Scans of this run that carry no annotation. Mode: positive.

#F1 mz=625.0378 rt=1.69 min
475.9939:21 477.9893:37 540.0059:102 558.0162:36 622.0292:999 623.0325:180

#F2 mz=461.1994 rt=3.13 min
89.0611:22 459.1841:446 461.1996:999

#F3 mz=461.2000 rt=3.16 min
129.1024:37 458.3370:40 459.1862:263 461.2000:999

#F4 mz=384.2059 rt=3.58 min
89.0598:134 133.0849:91 202.1095:110 313.2062:71 331.2174:131 359.6882:100 360.1836:66 381.6954:168 384.2044:999

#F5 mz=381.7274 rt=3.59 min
89.0599:467 177.1111:457 196.0856:999 202.1076:452 233.0680:477 277.0992:567 313.2070:452 331.2201:642 359.1827:743

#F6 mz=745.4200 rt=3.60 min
622.0262:37 705.9906:24 745.4173:999

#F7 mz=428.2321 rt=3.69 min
89.0600:78 133.0873:105 161.0683:22 174.0720:22 177.1095:62 202.1086:55 207.0555:35 251.0788:48 277.0982:31 278.1027:26 285.1844:23 321.1133:26 403.2089:43 425.2244:217 425.7258:117 426.2323:61 428.2314:999

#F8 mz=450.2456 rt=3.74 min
89.0596:45 133.0855:68 144.0789:39 155.0681:22 177.1127:36 251.0830:22 262.1307:19 425.2374:30 425.7280:23 447.2359:220 447.7362:138 448.2377:74 450.2454:999

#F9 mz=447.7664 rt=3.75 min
89.0598:760 133.0860:999 166.0890:337 177.1127:409 251.0859:266 255.1552:303 262.1322:279 277.0934:262 425.2234:474 425.7297:371

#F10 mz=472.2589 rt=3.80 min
89.0609:50 102.0917:45 133.0857:49 144.0776:45 177.1133:24 207.0538:25 218.1028:30 221.1363:16 240.1125:33 262.1224:17 277.0947:24 321.1259:17 365.1552:16 437.2354:16 447.2376:19 469.2484:152 469.7516:101 470.2575:33 472.2584:999

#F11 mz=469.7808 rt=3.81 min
89.0600:672 133.0858:775 177.1115:999 240.1118:402 447.2284:369

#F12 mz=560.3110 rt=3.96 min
120.0831:37 133.0874:39 144.0761:35 177.1145:43 557.8107:61 560.3132:999

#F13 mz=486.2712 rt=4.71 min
134.0618:61 202.1085:51 446.8595:121 484.2567:146 486.2725:999

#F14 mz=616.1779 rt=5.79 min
287.9529:10 289.9467:13 331.9538:10 351.9585:13 393.9726:25 395.9720:9 413.9813:21 415.9689:15 437.1980:14 455.9847:21 475.9991:31 477.9945:42 498.1482:15 499.1575:9 540.0047:86 555.1642:21 557.0588:10 557.1644:344 558.0129:50 558.1682:137 559.1667:20 614.1803:58 616.1788:999

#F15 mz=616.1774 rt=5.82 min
289.9436:9 311.9424:10 331.9540:13 371.9630:9 393.9741:30 395.9680:10 413.9773:24 415.9727:23 455.9915:16 457.9799:9 475.9960:39 477.9922:60 498.1461:17 540.0081:102 555.1682:19 556.1710:12 557.1016:21 557.1658:271 558.0131:41 558.1677:109 559.1656:20 560.1715:9 614.1785:53 616.1772:999

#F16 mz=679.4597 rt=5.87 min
616.1805:28 679.4614:999

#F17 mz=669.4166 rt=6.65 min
184.0734:100 283.2644:125 284.2713:28 311.2939:71 312.2999:39 622.0287:122 623.0308:36 669.4193:999

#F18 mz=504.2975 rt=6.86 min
102.0917:118 142.0841:22 222.0403:20 283.2646:999 284.2678:228 285.2691:25 380.3143:65 504.2967:253

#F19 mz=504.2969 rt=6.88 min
102.0917:95 283.2641:999 284.2672:204 380.3143:49 504.2983:226

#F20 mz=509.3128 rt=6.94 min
134.0572:35 184.0716:35 206.0688:43 283.2615:46 507.3015:209 509.3144:999

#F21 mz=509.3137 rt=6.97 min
507.2399:30 507.2982:179 509.3153:999

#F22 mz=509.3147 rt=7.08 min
309.2802:170 310.2836:56 506.3617:45 507.3285:669 509.3171:999

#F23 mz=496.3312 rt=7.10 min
145.1051:40 157.1015:56 184.0726:64 297.2808:999 298.2837:267 494.5638:45 496.3309:102

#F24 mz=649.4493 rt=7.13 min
184.0742:150 649.4505:999

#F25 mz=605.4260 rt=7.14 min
184.0735:123 473.3100:19 482.2516:20 526.2769:32 605.4247:999

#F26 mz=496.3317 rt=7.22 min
157.1035:38 164.1286:41 184.0715:34 244.0860:37 258.0994:32 283.2185:36 283.2650:951 284.2697:248 297.2259:36 297.2790:999 298.2831:292 496.3301:88

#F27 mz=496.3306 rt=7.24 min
157.1050:42 230.0741:33 244.0829:34 258.1032:62 283.1930:34 283.2633:999 284.2643:287 285.2743:37 297.2783:320 298.2837:84 496.3355:118

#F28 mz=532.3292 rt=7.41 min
102.0923:101 222.0434:53 311.2954:999 312.2997:195 331.2195:58 408.3487:100 532.3281:312

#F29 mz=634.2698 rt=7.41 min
142.9378:57 184.0742:78 204.0302:142 311.2218:28 311.2959:999 312.2537:21 312.2974:211 313.3025:35 368.3527:179 453.3584:22 510.2834:440 511.2910:67 512.2856:51 534.3275:21 632.3770:20 634.2657:437

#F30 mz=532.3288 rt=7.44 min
102.0923:116 311.2958:999 312.2997:263 331.2144:97 387.2392:64 408.3465:91 467.1946:60 532.3286:267

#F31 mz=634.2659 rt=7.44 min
142.9388:42 184.0750:56 204.0305:149 311.2963:999 312.2978:178 368.3511:135 369.3599:62 453.3622:25 510.2852:347 511.2902:107 512.2807:26 532.3339:27 634.2696:372

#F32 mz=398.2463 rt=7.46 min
163.0161:39 184.0731:50 297.2811:106 298.2813:63 337.2057:86 396.2283:61 398.2471:999

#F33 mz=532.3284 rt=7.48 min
102.0918:152 142.0842:21 311.2954:999 312.2988:252 408.3451:63 532.3285:348

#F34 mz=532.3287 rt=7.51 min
102.0917:111 311.2952:999 312.2986:218 313.3030:26 408.3460:72 532.3284:346

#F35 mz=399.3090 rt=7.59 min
175.0176:12 297.2856:12 311.2959:136 312.3008:32 313.2037:14 337.2062:39 339.2182:14 399.3090:999

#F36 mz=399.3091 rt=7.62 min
95.0848:13 115.9620:16 171.1195:24 175.0160:24 184.0724:27 231.0802:32 311.2951:314 312.2976:73 319.1994:15 337.1978:30 399.3087:999

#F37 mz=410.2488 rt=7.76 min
121.1038:54 184.0745:86 184.8942:45 311.2950:999 312.2997:159 337.2049:289 338.2103:57 410.2469:184

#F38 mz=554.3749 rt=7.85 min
184.0740:45 554.3747:999

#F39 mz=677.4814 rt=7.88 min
184.0755:207 677.4797:999

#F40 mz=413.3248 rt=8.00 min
86.0981:21 184.0724:25 311.2945:367 312.2981:111 337.2056:54 413.3245:999

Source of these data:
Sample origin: Mus musculus
MS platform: impact
Study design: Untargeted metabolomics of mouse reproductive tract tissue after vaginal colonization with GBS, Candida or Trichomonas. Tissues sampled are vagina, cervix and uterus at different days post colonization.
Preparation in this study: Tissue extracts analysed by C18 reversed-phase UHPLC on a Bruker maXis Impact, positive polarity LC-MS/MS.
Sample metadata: method: C18 RP-UHPLC positive maXis Impact; treatment: Candida colonization; material: cervix
Accession: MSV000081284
